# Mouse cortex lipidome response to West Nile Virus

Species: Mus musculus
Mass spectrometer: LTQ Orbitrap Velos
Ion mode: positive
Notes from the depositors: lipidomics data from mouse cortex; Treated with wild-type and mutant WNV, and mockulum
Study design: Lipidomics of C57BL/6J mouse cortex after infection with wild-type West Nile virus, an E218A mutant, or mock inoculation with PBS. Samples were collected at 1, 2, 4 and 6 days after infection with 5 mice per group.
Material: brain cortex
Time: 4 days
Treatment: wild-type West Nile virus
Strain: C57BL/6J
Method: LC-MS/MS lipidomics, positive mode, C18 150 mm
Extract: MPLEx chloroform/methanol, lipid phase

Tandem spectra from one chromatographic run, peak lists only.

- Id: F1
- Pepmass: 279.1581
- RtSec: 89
mass/charge,Relative intensity
127.1215,27
149.1096,157
163.1499,24
167.0225,78
195.2420,26
203.2234,29
204.0279,22
205.0348,999
215.2409,29
221.0654,24
233.0655,32
251.0580,23
261.2190,140
262.2007,32

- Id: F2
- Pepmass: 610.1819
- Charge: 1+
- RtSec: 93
mass/charge,Relative intensity
149.0445,168
167.0551,32
221.0836,275
239.0936,96
266.9982,42
281.0507,133
285.0086,280
299.0608,179
344.9721,34
355.0687,999
400.9835,112
415.0360,74
418.9936,67
425.3220,29

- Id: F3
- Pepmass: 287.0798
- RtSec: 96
mass/charge,Relative intensity
176.9785,999
177.9001,22
230.9310,21
242.2601,50
243.1365,46
244.1012,25
269.1064,117
270.1202,44

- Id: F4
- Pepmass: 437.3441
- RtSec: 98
mass/charge,Relative intensity
177.0148,35
208.8867,21
210.9252,75
212.9697,23
255.2825,21
289.3328,22
295.3209,31
322.8507,369
323.8422,84
324.8470,514
326.9323,84
339.2948,22
347.0070,58
352.9313,94
358.2086,31
363.3629,65
375.9247,36
378.9618,29
391.4306,201
392.2477,999
393.1426,115
394.7866,21
398.7497,28
401.1170,32
419.4585,142
420.3102,65
421.1181,22

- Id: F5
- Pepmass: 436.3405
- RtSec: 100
mass/charge,Relative intensity
98.0417,44
98.9840,999
100.9905,43
128.9530,255
210.9498,288
212.9465,167
232.1079,43
320.8650,48
391.9806,47

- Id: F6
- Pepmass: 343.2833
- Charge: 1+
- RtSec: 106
mass/charge,Relative intensity
101.0673,40
113.1063,52
119.0439,309
161.0288,31
163.1674,59
184.9613,27
192.8970,53
197.0659,21
198.8934,41
202.8633,33
231.1159,999
232.2013,24
240.1973,113
243.0134,404
245.0423,20
247.9755,44
254.9409,29
258.8206,102
270.1504,28
280.1862,174
280.9266,110
284.8966,40
286.3322,56
298.0124,359
298.9621,289
299.9290,98
301.1256,87
307.0272,32
308.1803,55
317.9043,25
325.0224,515
326.0107,59

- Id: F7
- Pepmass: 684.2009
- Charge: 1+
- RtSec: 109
mass/charge,Relative intensity
100.1253,43
112.0185,49
135.9470,50
149.0442,331
159.9908,58
221.0834,480
225.0423,336
231.2084,49
239.0943,140
281.0498,124
285.0093,220
299.0626,152
334.8191,53
341.0162,777
355.0688,708
359.0273,999
400.9789,101
429.0876,407
443.3665,49
551.2230,45
655.3334,61

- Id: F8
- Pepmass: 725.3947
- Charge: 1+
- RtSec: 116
mass/charge,Relative intensity
340.1198,221
351.2810,999
364.2114,77
398.0719,89
424.6707,135
517.7620,54
525.1922,76
540.6750,80
554.6844,83
588.2751,53
606.0431,81
623.6229,55
626.1805,60
627.5692,202
628.7104,75
635.7885,72
638.3976,105
639.5361,109
640.7795,156
642.5178,58
645.0831,72
648.8480,65
654.0042,87
662.1605,148
662.9088,77
664.8694,192
672.5078,72
680.8098,62
688.8433,79
689.6959,57
694.6892,132
697.4379,100
707.1340,334
708.2705,788
713.6244,72
716.5638,155

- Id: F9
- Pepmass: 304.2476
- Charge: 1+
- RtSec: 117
mass/charge,Relative intensity
113.0470,51
128.8695,85
154.0528,53
164.8051,295
191.2009,70
198.9130,89
219.0634,276
220.8737,49
231.9766,88
240.9504,50
243.7814,87
246.8909,115
251.1809,93
259.0343,322
260.0606,95
262.2730,123
271.2270,30
276.1365,65
278.8530,85
286.0712,434
287.0992,999
288.0245,121

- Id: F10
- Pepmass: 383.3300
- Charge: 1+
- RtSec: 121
mass/charge,Relative intensity
123.0564,58
129.0036,37
135.0399,30
137.0988,75
157.0687,41
159.1014,41
175.0316,29
177.0658,32
191.1452,45
232.1278,52
236.7517,34
239.0588,30
247.2260,135
249.1616,61
255.2443,55
257.1103,36
265.0757,56
269.0723,83
270.9890,93
284.0593,31
284.7624,90
293.0557,35
297.8661,98
298.9260,52
308.9555,42
310.0648,42
311.0460,50
325.2763,105
327.0223,58
337.9996,122
338.8829,226
347.0497,84
348.3011,30
355.6897,36
365.2203,999
366.2558,166

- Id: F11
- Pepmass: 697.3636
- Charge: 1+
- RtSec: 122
mass/charge,Relative intensity
305.2613,69
323.3557,999
339.9852,161
353.1233,78
393.1387,60
435.1924,51
456.9993,56
492.3827,89
511.3607,202
512.5174,514
541.2535,82
554.9221,82
557.3187,94
589.2386,69
592.5532,59
597.8998,102
599.6085,474
610.3950,204
611.6257,262
612.8292,236
616.7036,92
633.7694,338
634.8161,102
637.0718,59
638.8896,73
639.5351,116
651.7336,425
652.5664,188
653.9792,353
654.7491,156
661.9181,51
668.0931,183
678.3409,60
679.4695,564
680.4166,889
689.7658,124

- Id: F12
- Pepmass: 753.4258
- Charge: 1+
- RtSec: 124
mass/charge,Relative intensity
256.0996,84
340.0551,115
361.3815,435
362.3167,76
364.2985,198
365.3908,137
366.1820,80
379.4169,999
448.1127,77
520.4346,71
533.8175,64
563.1799,151
591.7596,71
634.4340,76
645.5746,209
652.5028,142
655.5325,173
656.2092,94
666.1364,87
667.8796,126
669.1011,160
672.3540,132
690.0383,154
690.9521,207
691.8511,124
704.0226,140
708.4362,530
710.3223,330
715.6837,90
718.1641,146
722.2225,180
723.2684,209
731.6248,101
734.6022,216
735.6274,498
736.3862,570

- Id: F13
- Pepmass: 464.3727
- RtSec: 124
mass/charge,Relative intensity
106.8452,205
128.9533,597
171.1373,999
191.1073,169
211.9800,177
214.2294,159
445.7195,198
454.3001,185

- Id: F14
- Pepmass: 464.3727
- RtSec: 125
mass/charge,Relative intensity
155.0399,21
171.1581,122
213.1293,21
310.1958,33
332.3860,21
343.1094,23
354.9653,70
363.3258,21
367.0043,27
372.9548,39
378.8324,89
380.0677,61
401.1866,80
405.9498,109
419.3164,999
420.1156,30
421.0145,49
421.8312,53
429.1202,37
446.3579,177
447.2108,971
453.3620,54

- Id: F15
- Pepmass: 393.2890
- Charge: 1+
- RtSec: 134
mass/charge,Relative intensity
114.0778,158
148.9773,560
149.9348,708
151.0681,223
155.0127,300
167.0622,63
168.1485,222
169.0794,190
184.7797,76
193.1110,59
197.0097,57
199.2374,108
239.1830,60
255.1711,82
262.1932,118
263.0869,259
279.1565,60
280.1185,522
281.1597,999
283.3308,95
288.8568,51
307.9455,139
308.8151,220
330.0316,66
331.0215,58
334.0251,63
335.1305,87
347.9807,117
348.8325,201
350.1078,113
351.0451,51
357.0873,47
366.0053,53
375.1609,466
376.0065,165
384.3822,70

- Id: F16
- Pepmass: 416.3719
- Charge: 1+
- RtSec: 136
mass/charge,Relative intensity
147.1033,37
148.9690,25
153.0373,33
191.0814,23
248.1807,31
260.2475,39
271.1842,30
304.6755,36
307.0263,27
311.1947,25
319.0002,45
325.2763,27
329.0775,38
330.8471,138
331.8786,155
336.7908,22
344.1065,21
347.8765,26
352.1932,25
353.1806,114
355.1718,29
355.7769,46
358.8795,69
371.2337,999
372.0215,23
372.9710,40
374.9383,41
381.3292,35
390.8866,35
398.1458,144
399.0771,290
407.3632,51

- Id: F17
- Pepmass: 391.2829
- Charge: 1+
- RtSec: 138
mass/charge,Relative intensity
71.0608,72
113.1136,322
148.9406,904
166.9396,187
261.0512,183
279.0764,999

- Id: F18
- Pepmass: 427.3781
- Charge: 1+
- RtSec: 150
mass/charge,Relative intensity
111.0212,24
128.9695,142
141.0484,22
269.1375,999
287.1626,256

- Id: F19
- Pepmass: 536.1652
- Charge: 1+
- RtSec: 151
mass/charge,Relative intensity
128.9529,26
147.0649,38
149.0445,629
167.0552,166
221.0835,114
223.0629,127
225.0424,22
239.0934,37
281.0504,852
299.0609,999
326.9649,66
341.0164,123
344.9747,208
359.0274,146
415.0354,503
503.1092,34

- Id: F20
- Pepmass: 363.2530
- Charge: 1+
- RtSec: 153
mass/charge,Relative intensity
99.1225,273
148.9856,164
247.0887,999
247.7189,24
265.1244,271
303.2828,26
326.9651,31
345.0974,183
346.0918,32

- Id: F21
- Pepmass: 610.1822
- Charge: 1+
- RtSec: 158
mass/charge,Relative intensity
149.0444,164
167.0549,44
221.0836,301
239.0941,100
266.9979,30
268.9759,23
281.0504,158
285.0087,337
299.0609,191
344.9723,41
355.0689,999
373.0815,24
400.9833,102
415.0358,76
418.9935,49
425.3279,33

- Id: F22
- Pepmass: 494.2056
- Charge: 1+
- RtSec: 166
mass/charge,Relative intensity
106.8454,58
126.8684,45
136.0601,59
138.0749,40
143.9071,41
156.9177,49
162.9618,51
164.9188,59
185.8562,46
228.1737,46
327.7933,40
337.0226,107
393.0849,999
449.1477,502

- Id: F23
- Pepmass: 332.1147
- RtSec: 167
mass/charge,Relative intensity
98.1024,62
98.9834,68
110.0981,58
136.0609,134
154.9662,56
198.1129,60
209.0576,56
281.1748,57
290.2471,999
311.3023,58
315.1371,68

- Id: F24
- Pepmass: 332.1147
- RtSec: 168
mass/charge,Relative intensity
91.0966,36
95.0757,25
120.1430,36
142.9997,44
150.1839,21
151.1226,38
171.1473,66
182.8466,26
188.9811,497
194.9537,30
203.0251,70
204.2532,73
215.0401,37
222.0300,24
227.2093,49
241.0210,55
249.0605,66
250.1503,31
252.0265,22
253.0469,40
254.1113,175
258.8718,132
264.3328,42
269.0679,345
270.8939,37
272.8970,21
274.2343,76
287.1004,767
288.1093,30
290.2505,999
297.1531,82
299.9597,27
314.0829,581
315.2475,335

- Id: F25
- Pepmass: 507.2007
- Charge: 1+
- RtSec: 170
mass/charge,Relative intensity
163.1706,110
164.0564,59
254.1022,125
268.1221,65
277.2928,83
282.3401,51
316.0641,64
329.1751,110
330.3816,54
334.1899,82
336.2105,52
338.3191,63
340.1603,55
341.0195,73
350.0845,76
375.1118,55
378.4565,67
385.3273,84
404.0232,242
406.3237,56
407.2959,75
418.3982,95
433.4487,94
444.3304,221
446.1042,155
447.3423,207
449.3128,235
451.2177,144
462.2826,999
463.2691,156
471.2162,79
489.3126,865
490.2105,397
491.2097,111
496.0849,89
498.7092,103

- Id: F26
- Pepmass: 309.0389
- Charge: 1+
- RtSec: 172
mass/charge,Relative intensity
95.9931,26
114.0822,34
149.0210,35
153.0408,35
155.0412,30
163.1590,24
168.1049,36
175.0686,66
180.2258,43
188.9920,25
193.2014,39
194.0946,28
197.0864,32
200.2237,63
209.1801,34
210.9922,25
213.2527,33
219.2795,25
220.2001,37
231.1472,30
235.0813,22
237.3013,36
239.1673,35
245.9352,32
249.1064,57
250.0366,78
251.0987,79
261.2424,20
263.0125,41
264.3115,20
273.0924,21
274.2531,88
291.1774,999
292.2000,113

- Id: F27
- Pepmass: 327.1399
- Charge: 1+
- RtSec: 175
mass/charge,Relative intensity
133.0809,99
137.0291,34
174.9904,66
177.0995,50
183.1128,36
211.2060,26
213.2034,32
221.1064,77
223.2522,20
227.2480,28
239.1577,82
250.9207,999
253.2577,33
265.1968,24
269.0248,219
271.1572,36
271.7627,31
281.0865,67
282.1017,57
283.3122,40
285.1893,47
291.1737,33
295.2140,63
309.1400,235
310.1025,91

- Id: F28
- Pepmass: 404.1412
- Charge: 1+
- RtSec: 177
mass/charge,Relative intensity
165.1872,69
177.0816,89
190.1484,93
225.0999,105
231.2684,86
258.1590,102
264.1705,47
268.1187,347
269.0432,188
278.2791,60
285.2747,140
289.1669,56
297.2861,53
298.2172,54
299.2638,71
301.2404,129
305.3051,193
315.0895,83
315.8704,86
317.3777,48
323.1012,123
340.3865,119
341.1114,549
342.2430,83
346.3273,139
358.1358,76
359.1252,530
360.2160,224
367.2632,51
369.3790,217
376.1351,152
377.2592,63
385.3419,190
386.3714,999
387.2855,299
394.8552,103

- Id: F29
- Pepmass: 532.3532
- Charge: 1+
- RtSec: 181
mass/charge,Relative intensity
319.1082,44
375.1711,999
431.2337,802
487.2962,290
532.3533,51

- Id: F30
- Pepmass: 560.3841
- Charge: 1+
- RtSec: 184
mass/charge,Relative intensity
291.0669,167
292.0048,234
479.3895,29
497.2802,114
504.0804,48
515.3378,99
524.3806,21
525.1373,38
541.7542,27
542.3546,234
543.3312,999
551.1310,32
551.8491,84
552.5509,22

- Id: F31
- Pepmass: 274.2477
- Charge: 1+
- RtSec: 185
mass/charge,Relative intensity
138.0706,326
168.0943,345
203.0513,237
204.0060,159
218.8794,308
224.0451,278
227.9734,237
242.2392,302
256.1852,999
257.2821,569
258.1267,323

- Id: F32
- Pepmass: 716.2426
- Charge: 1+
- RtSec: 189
mass/charge,Relative intensity
190.9668,62
246.2669,61
268.0048,626
339.3817,178
341.2903,120
385.3893,94
445.1887,56
447.4910,110
449.2553,76
450.2812,66
467.1137,86
517.2828,155
524.3160,133
528.3563,68
538.4447,59
539.5474,88
558.3695,88
563.1078,130
566.8076,91
613.3724,152
616.5460,130
618.6250,95
652.3676,88
653.4747,121
654.2140,60
656.4769,62
663.5599,126
671.5200,234
672.8337,62
680.3984,111
683.4431,113
684.2539,94
697.3715,406
698.3580,406
699.4498,999
707.0818,298

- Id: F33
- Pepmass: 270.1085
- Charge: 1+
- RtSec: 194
mass/charge,Relative intensity
136.0614,999
137.0648,317
138.0616,116
138.0671,100
270.1085,470

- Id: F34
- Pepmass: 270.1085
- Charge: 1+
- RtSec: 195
mass/charge,Relative intensity
136.0210,999
136.9869,514
138.0562,193
252.1877,26

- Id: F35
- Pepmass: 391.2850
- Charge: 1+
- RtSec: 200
mass/charge,Relative intensity
124.0943,999
149.0230,783
167.0338,51
221.1106,59
222.1154,23
223.1061,89
359.1421,69
374.0468,37

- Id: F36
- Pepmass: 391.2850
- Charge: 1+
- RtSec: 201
mass/charge,Relative intensity
124.0602,999
149.0057,257
167.1877,35
176.1020,77
177.8801,91
211.1306,22
215.0592,42
216.9330,76
220.2615,52
221.1129,360
222.1838,78
223.1199,73
239.1330,104
243.0888,52
255.3104,38
258.9854,139
260.7570,46
264.1070,54
274.2075,92
275.0375,27
279.1518,96
291.2479,53
299.2105,23
301.3042,68
303.2852,102
333.2749,47
344.1452,50
345.4282,32
348.2518,33
355.2308,41
356.7429,25
359.1816,346
362.6713,37
363.3359,65
373.2525,370
373.9986,154

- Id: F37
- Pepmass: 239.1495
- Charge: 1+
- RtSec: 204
mass/charge,Relative intensity
89.0446,214
133.0098,999
151.0214,109
156.9659,54
170.9720,118
173.0498,28
177.0977,379
179.0447,28
193.1900,22
195.1234,135
207.1158,26
220.0900,22
221.0832,195

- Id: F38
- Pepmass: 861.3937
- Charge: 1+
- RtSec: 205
mass/charge,Relative intensity
207.8849,64
291.1440,89
466.3436,114
487.4555,84
521.0676,74
585.1573,117
653.1121,132
653.9639,185
654.6432,253
665.4441,75
675.5977,438
676.6863,368
678.2477,73
694.7920,130
697.0657,567
713.1787,233
714.0236,140
724.2498,97
762.7661,165
763.7122,191
773.5966,338
774.4985,788
776.1985,146
779.1338,999
780.0552,219
798.1863,62
801.1406,226
803.3667,209
816.5164,169
817.3317,168
818.0292,147
820.3383,60
825.1415,103
843.5593,306
851.0693,299
859.1525,444

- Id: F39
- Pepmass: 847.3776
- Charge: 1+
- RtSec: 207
mass/charge,Relative intensity
544.9606,240
599.0298,236
614.7715,201
656.2162,187
662.5151,195
666.9979,272
677.2665,110
684.2007,217
697.2150,157
715.3463,141
727.0588,140
744.2430,180
749.2194,210
760.5154,202
765.1846,999
766.1671,655
767.2526,181
778.9071,797
787.3983,622
795.1084,333
803.0657,78
804.3596,193
814.8623,188
815.5265,589
829.4231,419
830.3650,379

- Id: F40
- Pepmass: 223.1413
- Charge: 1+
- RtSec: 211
mass/charge,Relative intensity
93.0694,106
95.0654,56
107.0835,65
121.0654,93
126.1290,63
165.0538,303
205.1550,69
207.0308,112
207.1485,327
209.0111,119
223.1421,999
